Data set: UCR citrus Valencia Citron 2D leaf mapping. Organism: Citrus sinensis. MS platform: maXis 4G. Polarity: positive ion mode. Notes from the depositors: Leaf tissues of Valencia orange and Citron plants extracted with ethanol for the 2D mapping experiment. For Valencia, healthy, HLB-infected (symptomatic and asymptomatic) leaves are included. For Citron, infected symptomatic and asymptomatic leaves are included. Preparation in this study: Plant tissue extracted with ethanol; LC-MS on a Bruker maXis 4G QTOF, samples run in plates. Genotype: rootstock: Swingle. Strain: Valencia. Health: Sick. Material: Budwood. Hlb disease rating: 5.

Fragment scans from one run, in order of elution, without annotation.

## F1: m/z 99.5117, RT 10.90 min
M/Z       int (%)
87.9990   100.0
97.0104   95.1
97.0267   49.2

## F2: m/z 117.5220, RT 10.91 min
M/Z       int (%)
94.2019   100.0
94.9399   91.3
101.5240  69.6
101.6863  52.2

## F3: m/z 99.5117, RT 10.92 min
M/Z       int (%)
78.9992   100.0
88.0027   94.1
97.0099   64.7
98.0077   61.8

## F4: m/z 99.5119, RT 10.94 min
M/Z       int (%)
74.9763   16.4
88.0000   18.8
97.0097   100.0
98.0066   20.3

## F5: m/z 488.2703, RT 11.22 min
M/Z       int (%)
97.0296   6.5
177.0047  6.3
183.0642  5.2
200.0450  5.3
317.1376  4.9
317.1815  19.1
335.1894  59.0
335.2602  4.7
336.1921  7.2
349.1628  5.9
381.2234  5.3
485.2069  5.5
486.6943  4.9
488.2733  100.0

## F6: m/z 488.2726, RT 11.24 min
M/Z       int (%)
80.9485   9.6
85.0320   12.1
158.9926  10.2
166.0421  13.4
317.1779  30.9
335.1908  11.5
349.1604  25.2
349.6785  10.2
388.2654  13.7
450.7626  9.6
470.7726  10.2
485.3542  9.6
485.4037  9.9
488.2788  100.0

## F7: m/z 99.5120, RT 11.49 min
M/Z       int (%)
87.9982   12.7
92.9505   12.2
97.0104   100.0

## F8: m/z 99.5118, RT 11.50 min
M/Z       int (%)
88.0042   48.1
90.5211   27.8
97.0099   100.0
97.9954   19.5
99.5138   81.2

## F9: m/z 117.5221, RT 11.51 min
M/Z       int (%)
75.9398   43.7
94.9417   100.0
115.9623  50.0

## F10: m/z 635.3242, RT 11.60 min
M/Z       int (%)
446.2116  6.6
447.2105  3.5
448.2259  5.0
459.2213  5.5
460.2302  3.6
461.2302  8.3
462.2372  4.6
533.2574  5.0
534.2693  4.7
535.2805  5.6
561.2895  17.3
562.2832  4.5
563.3026  7.6
635.3226  100.0

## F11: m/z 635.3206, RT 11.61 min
M/Z       int (%)
433.2017  3.0
433.2389  2.4
434.2477  3.8
447.2154  2.4
460.2238  4.5
461.2307  3.4
462.2360  2.7
475.2552  3.1
487.2433  2.2
561.2890  13.2
562.2941  7.0
563.3055  6.4
564.3078  4.1
635.3232  100.0

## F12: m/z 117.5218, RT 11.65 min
M/Z       int (%)
76.9335   100.0

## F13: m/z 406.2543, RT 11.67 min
M/Z       int (%)
142.0142  13.4
144.9965  12.4
145.0508  29.0
223.0965  13.1
384.2478  12.7
384.7379  14.8
385.7339  56.5
386.2430  23.3
387.2381  23.3
387.7206  18.7
394.7452  100.0
395.2478  35.7
395.7410  37.5
406.2545  25.4

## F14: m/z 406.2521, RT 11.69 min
M/Z       int (%)
97.0267   18.7
214.0323  14.8
215.0342  17.0
238.0447  14.3
262.2452  16.1
288.1738  14.3
304.9871  19.1
340.7456  14.8
384.7438  15.6
385.7373  100.0
394.7446  51.8
395.2405  24.4
395.7470  59.1
406.2465  20.4

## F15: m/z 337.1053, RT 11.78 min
M/Z       int (%)
85.1012   8.1
88.0752   10.6
115.9672  11.9
145.1053  8.9
204.8885  12.3
226.1775  7.7
233.8963  8.5
239.0619  7.7
250.1093  8.1
283.9646  7.7
302.0938  8.9
318.2591  7.2
335.3140  11.1
337.1042  100.0

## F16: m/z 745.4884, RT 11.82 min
M/Z       int (%)
121.1003  3.7
206.0670  3.4
302.8220  3.9
306.3188  11.5
493.2774  15.0
494.2913  6.3
532.5004  3.7
550.4740  4.2
550.5209  30.7
551.5187  10.7
568.5307  18.3
569.5370  5.0
570.5236  3.8
745.4868  100.0

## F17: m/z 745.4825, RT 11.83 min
M/Z       int (%)
244.2228  7.2
306.3147  10.9
307.3217  8.9
324.3244  6.2
493.2354  3.6
493.2812  8.8
532.5215  4.1
550.5225  24.9
551.5190  13.3
568.5305  47.4
569.5281  15.2
601.5027  4.7
727.5590  3.7
745.4853  100.0

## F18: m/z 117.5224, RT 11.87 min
M/Z       int (%)
76.9315   100.0
94.9422   96.0

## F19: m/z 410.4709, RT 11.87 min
M/Z       int (%)
83.0827   11.0
174.9064  6.4
184.0710  5.8
184.8924  7.2
186.2228  6.9
187.1485  8.8
246.8597  7.2
274.1429  8.3
283.2354  6.4
284.8206  6.4
392.3865  6.6
393.7983  6.6
407.3643  6.1
410.4680  100.0

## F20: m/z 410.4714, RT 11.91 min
M/Z       int (%)
162.9079  8.1
217.0347  5.5
238.1163  10.7
240.0449  4.6
269.0878  5.2
313.0227  7.2
327.0481  10.7
344.8562  6.5
388.1706  6.5
390.1104  5.2
410.4708  100.0

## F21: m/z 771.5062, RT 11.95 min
M/Z       int (%)
121.0984  2.6
133.1061  2.2
214.9837  1.8
309.2443  3.6
310.2480  2.7
493.2797  11.1
494.2833  2.0
519.2910  5.1
588.4850  1.9
589.4814  2.8
669.8904  2.0
761.8560  2.0
768.0413  1.9
771.5012  100.0

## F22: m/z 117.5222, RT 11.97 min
M/Z       int (%)
94.9417   82.6
115.9807  100.0

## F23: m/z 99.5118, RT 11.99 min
M/Z       int (%)
79.0019   25.3
88.0051   13.2
92.9438   18.7
97.0108   100.0
98.0083   34.1

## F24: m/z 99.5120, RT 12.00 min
M/Z       int (%)
88.0046   100.0
97.0085   77.1
98.0011   28.0

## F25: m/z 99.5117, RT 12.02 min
M/Z       int (%)
74.9358   23.6
82.0659   25.8
94.5223   41.6
94.6028   27.0
99.5133   100.0

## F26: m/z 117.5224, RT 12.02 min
M/Z       int (%)
74.9362   76.0
85.0406   96.0
93.9442   100.0
111.9579  60.0

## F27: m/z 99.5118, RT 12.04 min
M/Z       int (%)
74.9388   14.4
88.0048   44.6
97.0096   100.0
98.0063   43.2

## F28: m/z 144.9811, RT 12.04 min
M/Z       int (%)
85.0422   11.6
117.9578  5.5
118.9682  7.0
119.9735  4.0
121.9444  3.7
121.9668  100.0
123.9632  14.7
126.9655  7.0
131.9533  11.0
133.9573  4.0
144.9792  61.5

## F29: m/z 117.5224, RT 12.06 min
M/Z       int (%)
94.9439   100.0

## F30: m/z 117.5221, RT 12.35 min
M/Z       int (%)
76.9293   75.9
95.9445   100.0

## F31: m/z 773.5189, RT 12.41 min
M/Z       int (%)
135.1181  2.8
184.0712  2.3
184.8899  2.2
203.0506  2.6
217.2007  2.6
313.2704  2.0
313.7325  2.1
493.2771  6.8
495.2863  2.5
519.2861  3.4
572.4576  2.0
769.5640  3.4
771.4932  2.0
773.5196  100.0

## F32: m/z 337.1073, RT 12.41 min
M/Z       int (%)
91.0534   10.0
99.0423   8.7
107.9656  8.7
168.9701  5.5
174.8695  5.1
191.9058  5.8
196.9419  9.0
200.8536  5.1
263.2332  9.3
300.7969  8.4
337.1044  100.0

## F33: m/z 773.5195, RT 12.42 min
M/Z       int (%)
309.2418  2.7
310.2478  3.0
311.2526  2.7
493.2753  7.9
494.2661  1.9
496.2976  2.9
521.3091  3.0
572.4703  3.5
590.4844  2.4
591.4871  2.4
769.6754  1.9
770.6710  3.2
771.5051  3.4
773.5168  100.0

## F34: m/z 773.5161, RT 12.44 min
M/Z       int (%)
87.0439   3.1
284.8178  2.9
299.2642  3.0
335.2769  3.1
338.2759  3.5
493.2786  4.2
519.2843  2.6
521.2968  3.1
597.5553  2.5
612.5858  2.6
724.4803  2.9
771.5197  5.1
771.5757  2.9
773.5164  100.0

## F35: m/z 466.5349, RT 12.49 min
M/Z       int (%)
90.9766   3.9
140.8422  4.6
185.0616  4.3
216.9189  3.1
242.2844  3.1
242.8513  2.8
252.8628  4.1
268.8654  4.1
270.8129  4.3
279.9077  4.1
370.1411  3.0
379.1352  3.3
398.2443  3.8
466.5352  100.0

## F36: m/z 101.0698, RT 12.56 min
M/Z       int (%)
89.0015   11.2
98.0059   12.6
98.9975   4.1
101.0704  100.0

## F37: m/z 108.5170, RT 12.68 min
M/Z       int (%)
79.0003   100.0
82.0640   46.7
96.0094   64.5

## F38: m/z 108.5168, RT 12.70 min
M/Z       int (%)
93.0438   14.2
99.5131   79.1
108.5182  100.0

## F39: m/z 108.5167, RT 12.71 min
M/Z       int (%)
97.0000   100.0
98.0140   97.0

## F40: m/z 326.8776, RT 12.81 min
M/Z       int (%)
90.9771   93.4
158.9642  49.3
183.0756  22.8
194.8697  22.0
243.0992  22.0
243.8875  46.3
256.8863  25.7
259.0937  22.8
261.8893  100.0
263.8920  50.7
271.0906  45.6
279.9093  64.0
297.1147  30.9
298.8745  23.5

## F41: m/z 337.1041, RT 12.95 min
M/Z       int (%)
97.1004   8.7
118.8687  5.3
132.9896  6.7
153.1368  11.7
202.8587  7.0
250.9998  7.4
276.2710  5.3
300.8905  3.7
332.8651  7.0
337.1046  100.0

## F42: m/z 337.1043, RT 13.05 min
M/Z       int (%)
166.0985  10.3
184.8660  7.5
185.9298  8.9
193.0929  11.3
196.1060  8.5
201.0543  8.9
335.1415  8.0
335.2314  12.2
337.1051  100.0

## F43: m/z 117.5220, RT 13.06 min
M/Z       int (%)
92.9501   87.9
94.9420   63.7
95.9499   51.5
112.9541  100.0

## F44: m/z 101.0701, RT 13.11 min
M/Z       int (%)
74.9359   5.1
89.0047   4.8
98.0082   9.0
101.0686  100.0

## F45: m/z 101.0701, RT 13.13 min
M/Z       int (%)
88.9997   3.5
101.0696  100.0

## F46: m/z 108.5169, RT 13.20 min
M/Z       int (%)
100.5098  100.0
107.0162  60.0
108.5155  70.0

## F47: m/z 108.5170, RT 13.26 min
M/Z       int (%)
89.0011   34.3
100.8114  20.0
102.7828  22.9
108.5156  100.0

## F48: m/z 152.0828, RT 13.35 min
M/Z       int (%)
82.9386   5.4
109.0760  9.8
109.0996  10.8
110.0765  12.3
111.0646  7.8
124.0863  14.2
135.0697  10.8
135.9026  10.3
136.0994  18.1
152.0797  100.0

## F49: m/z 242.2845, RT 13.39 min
M/Z       int (%)
107.9696  86.2
130.9694  96.5
161.9650  89.7
162.9076  51.7
173.1027  55.2
176.0397  93.1
184.0927  62.1
184.8872  51.7
186.0520  65.5
199.1264  89.7
202.8920  100.0

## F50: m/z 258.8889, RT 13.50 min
M/Z       int (%)
90.9749   100.0
108.9810  10.3
115.9601  8.6
170.0722  12.5
174.0998  7.3
190.8725  12.1
192.2252  8.2
199.0792  6.9
201.1019  6.9
208.8978  6.9
216.1235  8.6
217.0494  10.3
227.0652  8.2
238.8885  10.3

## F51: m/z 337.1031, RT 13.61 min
M/Z       int (%)
82.9451   9.1
111.1132  9.1
158.9607  6.4
184.2006  6.7
184.8867  13.5
231.9321  6.4
248.9425  6.4
256.8747  6.1
290.8898  8.1
294.9932  14.1
329.6840  7.1
335.1439  7.4
335.2279  6.4
337.1022  100.0

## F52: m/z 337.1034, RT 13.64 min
M/Z       int (%)
135.0054  15.7
158.9674  9.8
190.9016  11.8
198.8671  9.4
208.1055  6.7
208.9116  8.2
266.9769  6.7
269.9619  12.5
271.8587  9.4
279.2350  13.7
288.8810  9.0
292.1693  6.7
308.9955  6.7
337.1051  100.0

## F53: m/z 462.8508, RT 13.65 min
M/Z       int (%)
80.9441   18.4
90.9746   54.8
131.0398  7.7
158.9659  44.1
175.9552  11.0
226.9464  100.0
227.9913  8.0
262.1069  8.7
299.1207  7.7
299.1554  10.0
347.9051  7.7
418.9733  7.7
428.2135  11.0
446.3963  7.4

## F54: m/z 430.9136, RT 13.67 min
M/Z       int (%)
80.9477   22.9
90.9766   48.2
155.9751  10.6
158.9638  28.6
180.1120  11.4
208.9110  10.2
226.9051  10.2
226.9505  100.0
341.3626  13.5
341.9958  11.0
371.1422  10.2
371.1821  11.0
428.7350  17.6
429.2652  15.5

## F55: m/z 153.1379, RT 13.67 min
M/Z       int (%)
112.0857  3.9
124.0844  11.4
153.1358  100.0

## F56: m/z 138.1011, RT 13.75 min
M/Z       int (%)
79.0572   6.3
80.9470   9.7
81.0429   5.5
109.0723  8.7
138.1007  100.0

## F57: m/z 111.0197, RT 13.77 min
M/Z       int (%)
82.9357   6.3
88.0013   28.6
89.0003   17.8
96.0691   6.7
97.0086   100.0
98.0062   21.9
100.0117  16.4
100.0226  16.0
106.0134  50.6
109.0191  56.1
111.0199  25.3

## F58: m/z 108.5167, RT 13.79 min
M/Z       int (%)
92.0456   76.3
98.0080   100.0

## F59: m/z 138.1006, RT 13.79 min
M/Z       int (%)
80.9468   7.2
138.1029  100.0

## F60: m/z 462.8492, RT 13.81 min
M/Z       int (%)
80.9315   8.6
90.9716   31.4
128.9523  9.0
158.9629  30.0
159.9594  9.3
172.9756  9.3
177.0543  10.0
202.8925  7.6
226.9553  100.0
243.9538  11.4
257.9246  7.9
290.9637  9.3
326.8859  9.0
461.1996  8.3
